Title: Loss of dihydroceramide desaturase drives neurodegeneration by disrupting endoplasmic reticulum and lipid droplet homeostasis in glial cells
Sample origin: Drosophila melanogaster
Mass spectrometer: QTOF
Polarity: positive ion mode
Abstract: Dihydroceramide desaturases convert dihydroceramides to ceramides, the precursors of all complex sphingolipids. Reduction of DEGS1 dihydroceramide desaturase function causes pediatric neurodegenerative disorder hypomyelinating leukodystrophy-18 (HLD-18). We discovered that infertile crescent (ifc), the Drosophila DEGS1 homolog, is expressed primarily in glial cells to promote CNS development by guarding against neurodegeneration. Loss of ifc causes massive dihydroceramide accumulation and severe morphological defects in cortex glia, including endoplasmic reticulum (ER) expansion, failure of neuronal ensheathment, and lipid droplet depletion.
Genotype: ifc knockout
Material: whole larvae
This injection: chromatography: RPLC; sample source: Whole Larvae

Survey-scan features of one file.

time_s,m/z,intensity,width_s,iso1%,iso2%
172,473.395,1.3e3,4,-,-
173,366.269,1.3e3,6,-,-
173,396.311,4.2e3,5,33,-
173,201.103,1.8e3,32,-,-
174,343.231,1.8e3,5,-,-
174,311.258,4.4e3,5,29,-
174,267.160,2.2e3,4,-,-
174,513.376,1.6e3,5,-,-
174,227.206,1.5e3,32,-,-
174,364.212,1.4e3,4,-,-
175,553.278,2.9e3,5,33,-
175,149.060,2.2e3,4,-,-
175,454.293,1.9e3,5,29,41
175,571.288,3.9e3,5,32,-
175,470.305,1.6e3,5,47,-
176,214.922,1.9e3,66,-,-
176,426.343,1.4e3,7,-,-
176,355.255,3.8e3,3,-,-
176,377.241,2.3e3,5,-,-
176,393.215,1.8e3,5,-,-
176,327.079,1.3e3,4,-,-
177,350.254,2.9e3,4,21,-
177,244.264,1.8e3,4,-,-
177,343.256,1.3e3,10,-,-
177,540.375,2.1e3,4,-,-
177,363.226,1.8e3,6,-,-
178,442.361,1.3e3,7,-,-
179,341.242,1.8e3,4,-,-
179,439.213,1.5e3,27,-,-
179,453.228,2.2e3,26,-,-
179,103.076,1.9e3,5,-,-
180,424.363,1.4e3,6,-,-
181,397.379,2.0e3,35,-,-
182,380.183,7.1e3,4,27,10
182,691.472,1.7e3,4,83,-
182,317.241,1.5e3,18,-,-
182,492.312,1.4e3,4,29,-
182,1004.336,1.4e3,9,53,-
182,386.265,3.4e3,5,24,-
182,302.305,1.4e3,8,-,-
182,457.291,1.4e3,4,-,-
182,705.429,1.3e3,3,-,-
183,209.190,2.0e3,5,-,-
183,562.152,1.4e3,5,-,-
183,134.045,4.8e3,5,-,-
183,443.348,4.1e3,6,32,-
183,384.310,3.3e3,9,-,-
184,615.494,4.8e3,4,42,-
184,59.060,1.9e3,5,-,-
184,88.039,1.6e3,5,-,-
184,394.199,6.0e3,6,-,-
184,352.210,3.7e3,5,23,-
184,368.183,2.3e3,5,-,-
184,669.459,2.3e3,5,74,-
184,109.101,1.8e3,7,-,-
185,400.281,5.4e3,5,-,-
185,603.494,2.8e3,3,47,-
185,414.298,2.5e3,4,-,-
185,471.307,2.0e3,5,-,-
185,374.264,1.4e3,5,-,-
185,457.364,6.9e3,6,26,7
185,238.253,5.0e3,5,-,-
185,712.447,2.6e3,5,43,-
185,95.085,2.2e3,4,-,-
185,415.316,1.5e3,6,-,-
185,81.070,1.3e3,6,-,-
185,431.348,1.3e3,5,-,-
186,226.253,4.5e3,5,-,-
186,212.237,1.9e3,5,-,-
186,647.446,3.1e3,6,76,-
186,123.088,1.6e3,4,-,-
187,553.277,6.2e3,5,27,-
187,571.288,2.9e3,5,34,-
188,369.257,3.0e3,34,-,-
189,625.432,5.4e3,5,61,-
189,518.324,2.7e3,5,37,-
189,381.241,1.3e3,4,-,-
189,223.064,2.0e3,5,-,-
190,422.327,9.0e3,5,30,8
190,355.242,2.2e3,10,-,-
190,673.376,2.1e3,4,50,-
190,752.514,1.5e3,4,39,-
190,346.223,2.6e3,4,-,-
191,603.420,5.9e3,5,63,-
191,129.098,1.3e3,7,-,-
192,272.259,3.1e3,4,23,-
192,396.311,4.3e3,11,34,-
193,288.254,7.3e3,4,22,-
193,581.407,6.7e3,5,69,-
193,83.049,3.4e3,5,-,-
193,478.322,1.5e3,5,-,-
193,310.237,1.5e3,7,-,-
193,444.351,1.3e3,7,-,-
194,113.060,3.9e3,4,-,-
194,101.096,2.9e3,4,-,-
194,629.509,2.6e3,5,-,-
194,191.180,1.8e3,5,-,-
194,471.307,6.1e3,5,29,-
194,107.071,5.4e3,4,-,-
194,298.347,5.0e3,5,25,-
